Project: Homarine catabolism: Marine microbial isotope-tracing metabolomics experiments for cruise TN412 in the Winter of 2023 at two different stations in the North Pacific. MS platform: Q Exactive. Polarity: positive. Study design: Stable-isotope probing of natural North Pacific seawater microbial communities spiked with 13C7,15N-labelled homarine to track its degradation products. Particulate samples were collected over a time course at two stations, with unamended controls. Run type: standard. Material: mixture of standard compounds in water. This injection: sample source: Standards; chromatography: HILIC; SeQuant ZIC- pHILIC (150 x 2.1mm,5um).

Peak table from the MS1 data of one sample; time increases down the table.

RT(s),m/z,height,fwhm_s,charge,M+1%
909,259.148,4.9e4,30,-,-
909,257.267,3.7e4,35,-,-
909,105.070,2.7e4,7,-,-
909,383.400,2.4e4,50,-,-
910,257.153,3.1e4,13,-,-
910,96.056,3.0e4,31,-,-
910,124.051,2.4e4,29,-,-
910,753.137,4.2e4,8,-,-
910,60.058,4.2e4,9,-,-
910,241.003,2.8e4,92,-,-
910,144.138,2.4e4,30,-,-
911,346.556,3.9e4,9,-,-
911,284.197,3.5e4,24,-,-
911,334.953,2.5e4,11,-,-
912,354.051,5.2e4,29,-,-
912,158.012,4.8e4,9,-,-
912,142.004,3.3e4,34,-,-
912,199.181,3.1e4,57,-,-
912,392.952,2.7e4,10,-,-
913,175.038,6.3e4,8,-,-
913,179.994,4.8e4,10,-,-
913,399.886,4.5e4,9,-,-
913,112.051,2.9e4,7,-,-
913,228.123,2.5e4,26,-,-
914,394.931,3.7e4,11,-,-
914,142.996,2.6e4,34,-,-
914,200.923,2.4e4,13,-,-
915,162.967,8.2e4,12,-,-
916,77.039,5.7e4,17,-,-
916,96.081,5.3e4,157,-,-
916,282.030,4.7e4,36,-,-
916,160.023,4.5e4,56,-,-
916,304.898,4.2e4,15,-,-
916,292.942,3.9e4,17,-,-
917,133.028,6.5e4,16,-,-
917,248.022,3.4e4,8,-,-
917,164.136,2.9e4,26,-,-
917,355.935,2.9e4,26,-,-
918,141.983,3.4e4,66,-,-
919,234.185,3.3e4,104,-,-
919,236.985,3.1e4,14,-,-
919,450.888,2.9e4,12,-,-
919,366.910,2.4e4,9,-,-
919,299.941,2.3e4,26,-,-
920,137.983,9.0e4,17,-,-
920,455.843,3.1e4,10,-,-
920,252.977,3.0e4,11,-,-
920,244.024,2.8e4,24,-,-
920,382.837,2.6e4,12,-,-
921,297.897,4.5e4,10,-,-
921,453.864,4.4e4,10,-,-
921,448.909,3.9e4,9,-,-
921,257.933,3.6e4,11,-,-
921,458.820,2.4e4,14,-,-
921,221.008,2.4e4,24,-,-
922,262.888,1.0e5,10,-,-
922,446.929,5.9e4,11,-,-
922,240.957,4.3e4,16,-,-
922,343.296,3.2e4,88,-,-
923,312.041,1.1e5,67,-,-
923,218.975,8.9e4,17,-,-
923,451.885,6.0e4,9,-,-
923,456.840,3.4e4,10,-,-
923,353.917,3.4e4,15,-,-
923,284.870,2.4e4,8,-,-
924,202.997,5.6e4,21,-,-
924,358.872,5.3e4,15,-,-
924,115.123,4.4e4,86,-,-
924,354.099,3.4e4,19,-,-
924,199.930,3.0e4,20,-,-
924,478.822,2.6e4,9,-,-
924,92.071,2.6e4,41,-,-
924,164.921,1.3e5,15,-,-
924,224.979,5.1e4,14,-,-
924,275.940,4.6e4,19,-,-
924,198.896,2.4e4,12,-,-
925,95.025,6.1e4,46,-,-
925,260.001,5.0e4,21,-,-
925,348.962,4.0e4,16,-,-
925,280.895,3.5e4,17,-,-
925,209.013,2.8e4,35,-,-
926,239.923,3.2e4,11,-,-
927,77.039,3.5e4,16,-,-
929,449.905,2.6e4,14,-,-
929,165.991,2.4e4,95,-,-
930,60.058,4.2e4,15,-,-
930,193.095,2.7e4,24,-,-
931,60.045,1.4e5,240,-,-
932,87.092,6.8e4,4,-,-
932,104.107,5.6e4,4,-,-
932,207.018,5.2e4,48,-,-
932,141.114,3.1e4,7,-,-
932,382.130,2.8e4,11,-,-
933,84.064,4.0e4,28,-,-
933,60.058,3.6e4,13,-,-
933,180.045,2.9e4,45,-,-
934,297.057,3.4e4,15,-,-
935,144.928,4.1e4,77,-,-
935,64.017,4.0e4,24,-,-
935,69.045,3.2e4,24,-,-
937,236.998,7.0e4,15,-,-
937,278.012,2.3e4,12,-,-
938,214.984,3.7e4,26,-,-
939,215.016,1.2e5,18,-,-
939,444.032,3.8e4,19,-,-
941,256.030,2.8e4,22,-,-
942,112.051,3.2e4,4,-,-
944,120.972,3.3e4,39,-,-
944,173.081,2.5e4,28,-,-
945,186.944,2.7e4,98,-,-
945,351.938,3.5e4,25,-,-
948,272.970,1.3e5,149,-,-
948,202.922,4.2e4,71,-,-
949,294.952,4.0e4,38,-,-
953,112.051,2.7e4,19,-,-
953,105.070,2.5e4,70,-,-
954,186.953,4.5e4,80,-,-
956,137.984,4.4e4,15,-,-
957,126.970,2.4e4,80,-,-
958,212.944,6.8e4,10,-,-
959,234.926,3.0e4,10,-,-
959,226.013,2.8e4,13,-,-
960,60.058,4.3e4,10,-,-
963,60.058,3.4e4,14,-,-
966,62.982,9.5e4,193,-,-
966,112.062,6.9e4,14,-,-
966,77.039,6.0e4,20,-,-
967,640.046,9.0e4,13,-,-
968,100.076,1.6e5,93,-,-
969,162.929,6.9e4,97,-,-
969,96.958,6.8e4,121,-,-
969,208.935,4.2e4,66,-,-
970,662.026,2.4e4,15,-,-
971,194.997,3.0e4,57,-,-
973,94.046,2.5e4,24,-,-
976,124.087,1.5e5,124,-,-
976,87.092,4.9e4,4,-,-
976,382.130,2.6e4,19,-,-
976,69.045,2.6e4,34,-,-
977,100.076,1.4e5,5,-,-
978,142.006,2.5e4,13,-,-
978,186.185,2.4e4,24,-,-
979,60.058,2.8e4,5,-,-
979,370.982,2.3e4,34,-,-
980,373.945,2.4e4,8,-,-
981,164.971,4.3e4,41,-,-
981,260.998,2.4e4,22,-,-
982,115.964,3.9e4,78,-,-
982,418.893,3.0e4,84,-,-
983,203.956,2.3e4,19,-,-
985,375.938,5.7e4,127,-,-
986,100.076,1.5e5,35,-,-
987,84.081,5.4e4,5,-,-
988,112.051,3.6e4,27,-,-
989,290.109,3.9e4,15,-,-
990,123.117,2.5e4,102,-,-
992,216.095,6.5e4,64,-,-
993,114.119,5.8e4,145,-,-
993,256.958,2.7e4,12,-,-
994,374.904,5.3e4,129,-,-
994,60.058,4.3e4,15,-,-
995,180.982,2.8e4,20,-,-
998,144.138,1.0e5,18,-,-
999,77.039,5.9e4,11,-,-
999,362.898,3.2e4,51,-,-
999,124.059,2.5e4,6,-,-
999,188.128,2.4e4,7,-,-
1000,122.007,5.3e4,104,-,-
1000,188.486,2.3e4,15,-,-
1001,233.150,1.1e5,18,-,-
1001,189.837,2.3e4,16,-,-
1002,249.139,3.6e4,23,-,-
1003,256.984,9.7e4,211,-,-
1003,131.090,4.8e4,16,-,-
1003,142.996,2.6e4,27,-,-
1003,98.985,3.7e4,38,-,-
1004,191.167,7.0e4,18,-,-
1004,105.070,2.9e4,39,-,-
1004,613.159,2.7e4,9,-,-
1005,60.058,3.8e4,5,-,-
1005,211.142,2.9e4,25,-,-
1005,281.971,2.4e4,13,-,-
1006,523.998,7.7e4,27,1,17
1006,378.901,3.5e4,43,-,-
1007,227.201,2.4e4,14,-,-
1007,403.938,2.3e4,6,-,-
1008,88.113,7.2e4,516,-,-
1010,297.960,1.4e5,212,-,-
1013,311.945,2.9e4,50,-,-
1013,354.051,2.3e4,52,-,-
1016,172.153,2.7e4,40,-,-
1018,100.076,1.4e5,8,-,-
1019,142.006,2.5e4,21,-,-
1020,157.029,2.9e4,62,-,-
1022,95.024,5.9e4,47,-,-
1024,142.005,2.8e4,6,-,-
1024,184.961,2.5e4,20,-,-
1026,164.067,1.3e5,65,-,-
1028,166.065,2.4e4,41,-,-
1029,80.050,7.7e4,156,-,-
1029,340.916,3.3e4,103,-,-
1029,370.982,2.8e4,25,-,-
1029,419.915,2.3e4,52,-,-
1030,296.926,9.7e4,187,-,-
1030,346.982,3.0e4,101,-,-
1030,222.946,2.7e4,16,-,-
1030,142.005,2.5e4,7,-,-
1030,140.021,2.5e4,51,-,-
1031,280.984,7.1e4,92,-,-
1031,274.994,5.8e4,93,-,-
1035,124.087,9.5e4,4,-,-
1036,142.005,2.5e4,6,-,-
1037,277.957,3.6e4,78,-,-
1042,142.006,2.8e4,8,-,-
1045,216.096,4.3e4,11,-,-
1047,221.017,1.5e5,175,-,-
1048,142.006,3.2e4,8,-,-
1050,251.978,3.6e4,170,-,-
1052,137.984,4.5e4,102,-,-
1054,77.039,3.4e4,14,-,-
1054,230.085,2.6e4,51,-,-
1055,180.044,3.2e4,57,-,-
1055,375.925,2.4e4,33,-,-
1058,142.005,3.3e4,13,-,-
1059,127.112,2.5e4,69,-,-
1060,160.004,2.6e4,17,-,-
1060,383.400,2.5e4,17,-,-
1061,135.067,2.6e4,9,-,-
1061,343.296,2.4e4,49,-,-
1061,354.051,2.3e4,59,-,-
1063,112.051,3.2e4,19,-,-
1065,96.081,5.4e4,69,-,-
1068,257.968,7.4e4,198,-,-
1068,244.941,2.7e4,88,-,-
1070,73.065,3.9e4,78,-,-
1070,362.984,2.8e4,46,-,-
1071,300.910,4.2e4,36,-,-
1072,77.039,6.4e4,28,-,-
1074,229.072,3.0e4,27,-,-
1075,87.092,3.0e4,88,-,-
1079,294.931,4.0e4,94,-,-
1079,198.962,2.9e4,32,-,-
1079,338.895,4.8e4,115,-,-
1080,201.030,2.8e4,75,-,-
1081,112.062,8.8e4,14,-,-
1081,142.006,3.7e4,25,-,-
1081,159.022,2.5e4,6,-,-
1082,274.944,8.5e4,184,-,-
1082,273.960,7.7e4,179,-,-
1082,282.925,5.2e4,26,-,-
1082,228.232,4.1e4,130,-,-
1082,324.077,3.2e4,19,-,-
1083,100.076,1.6e5,63,-,-
1083,112.051,3.8e4,56,-,-
1084,134.064,4.8e4,11,-,-
1085,136.062,1.1e5,273,-,-
1085,233.968,9.6e4,190,-,-
1086,111.067,5.2e4,550,-,-
1086,383.218,2.8e4,46,-,-
1086,94.046,2.3e4,27,-,-
1087,339.264,3.4e4,37,-,-
1087,149.117,3.0e4,26,-,-
1089,266.923,2.4e4,57,-,-
1090,100.076,1.6e5,54,-,-
1092,91.030,2.4e4,115,-,-
1094,84.056,2.6e4,41,-,-
1096,218.949,1.0e5,176,-,-
1096,276.933,3.9e4,48,-,-
1097,174.947,5.3e4,58,-,-
1097,357.927,2.5e4,24,-,-
1099,173.081,3.1e4,8,-,-
1099,437.896,2.7e4,6,-,-
1101,298.915,4.8e4,64,-,-
1101,306.911,3.1e4,48,-,-
1103,278.941,6.4e4,84,-,-
1106,117.960,2.5e4,56,-,-
1108,282.938,2.7e4,49,-,-
1109,188.948,2.3e4,31,-,-
1110,142.006,4.0e4,37,-,-
1111,208.935,3.0e4,48,-,-
1115,200.968,3.6e4,37,-,-
1115,169.002,3.2e4,36,-,-
1115,290.269,2.6e4,16,-,-
1116,115.964,6.3e4,53,-,-
1116,186.953,4.7e4,47,-,-
1117,341.938,2.4e4,66,-,-
1120,214.984,3.0e4,47,-,-
1120,180.045,2.3e4,80,-,-
1121,219.983,1.3e5,193,-,-
1121,141.983,4.7e4,45,-,-
1122,164.971,6.4e4,55,-,-
1122,166.966,2.9e4,43,-,-
1123,139.988,1.3e5,58,-,-
1123,193.002,8.3e4,53,-,-
1123,297.949,2.5e4,66,-,-
1124,158.986,3.2e4,21,-,-
1124,169.086,2.4e4,198,-,-
1124,194.997,4.6e4,25,-,-
1124,336.953,2.3e4,47,-,-
1125,178.986,1.0e5,64,-,-
1125,207.018,8.2e4,34,-,-
1125,156.991,6.8e4,44,-,-
1125,209.013,3.0e4,26,-,-
1126,180.982,4.7e4,45,-,-
1126,217.008,3.8e4,40,-,-
1126,173.017,2.9e4,101,-,-
1127,142.006,4.0e4,8,-,-
1128,96.024,4.3e4,87,-,-
1129,180.964,6.7e4,150,-,-
1129,338.907,3.5e4,68,-,-
1129,241.976,2.6e4,72,-,-
1130,165.991,3.2e4,42,-,-
1131,78.014,4.4e4,8,-,-
1131,116.972,2.4e4,48,-,-
1133,297.049,2.4e4,46,-,-
1134,278.928,7.1e4,115,-,-
1134,256.166,2.4e4,49,-,-
1135,284.929,2.4e4,26,-,-
1136,96.089,9.4e4,239,-,-
1137,257.267,3.6e4,34,-,-
1137,105.045,3.4e4,96,-,-
1137,110.060,2.4e4,34,-,-
1138,129.077,6.3e4,378,-,-
1138,255.992,2.4e4,48,-,-
1143,340.928,5.1e4,14,-,-
1143,490.893,4.6e4,17,-,-
1143,495.849,4.1e4,19,-,-
1143,399.873,2.8e4,16,-,-
1143,341.862,2.6e4,14,-,-
1143,313.176,2.5e4,38,-,-
1144,321.883,1.1e5,14,-,-
1144,345.883,6.8e4,12,-,-
1144,561.782,5.9e4,9,-,-
1144,177.055,5.4e4,349,-,-
1144,367.866,5.3e4,12,-,-
1144,376.907,3.4e4,14,-,-
1144,306.852,3.1e4,19,-,-
1144,566.738,2.9e4,7,-,-
1144,560.799,2.6e4,8,-,-
1144,325.884,2.5e4,12,-,-
1145,514.859,1.3e5,8,-,-
1145,556.827,8.9e4,9,-,-
1145,394.905,7.5e4,16,-,-
1145,519.814,6.9e4,10,-,-
1145,360.903,6.5e4,71,-,-
1145,259.937,5.4e4,10,-,-
1145,362.910,4.7e4,18,-,-
1145,497.832,3.3e4,8,-,-
1145,555.843,3.2e4,9,-,-
1145,399.861,2.9e4,16,-,-
1145,278.862,2.7e4,14,-,-
1145,125.108,2.4e4,25,-,-
1146,284.870,1.3e5,15,-,-
1146,304.857,6.3e4,15,-,-
1146,319.880,4.1e4,14,-,-
1147,279.915,7.0e4,14,-,-
1147,303.902,2.7e4,15,-,-
1148,77.039,7.9e4,79,-,-
1148,326.839,5.3e4,17,-,-
1149,400.907,5.4e4,13,-,-
1149,472.895,2.4e4,14,-,-
1150,477.851,3.6e4,13,-,-
1150,124.097,2.3e4,66,-,-
1152,256.264,1.8e5,177,-,-
1157,257.980,2.9e4,6,-,-
1157,127.075,2.5e4,47,-,-
1158,222.112,2.5e4,76,-,-
1158,89.035,2.4e4,76,-,-
1159,383.400,2.3e4,48,-,-
1161,309.041,5.2e4,41,-,-
1161,142.006,4.5e4,16,-,-
1161,374.903,2.4e4,21,-,-
1161,135.067,2.4e4,17,-,-
1162,367.094,6.5e4,40,-,-
1163,124.051,2.6e4,30,-,-
1166,294.931,4.1e4,97,-,-
1166,227.201,2.3e4,19,-,-
1167,118.123,5.5e4,65,-,-
1167,282.938,2.6e4,25,-,-
1169,228.196,1.2e5,614,-,-
1169,362.898,2.3e4,70,-,-
1170,420.332,2.3e4,40,-,-
1177,96.081,4.4e4,90,-,-
1178,342.855,2.3e4,19,-,-
1179,142.005,3.8e4,6,-,-
1180,337.899,1.5e5,13,-,-
1180,175.119,4.4e4,33,-,-
1181,354.926,2.4e4,14,-,-
1184,375.938,2.8e4,102,-,-
1184,313.938,2.4e4,9,-,-
1186,142.005,3.6e4,8,-,-
1187,81.071,2.4e4,103,-,-
1193,275.940,2.5e4,98,-,-
1195,142.006,5.7e4,9,-,-
1198,77.039,7.3e4,30,-,-
1199,195.983,3.6e4,85,-,-
1202,336.953,2.6e4,100,-,-
1206,338.895,4.3e4,61,-,-
1206,134.955,2.3e4,41,-,-
1208,94.046,2.8e4,59,-,-
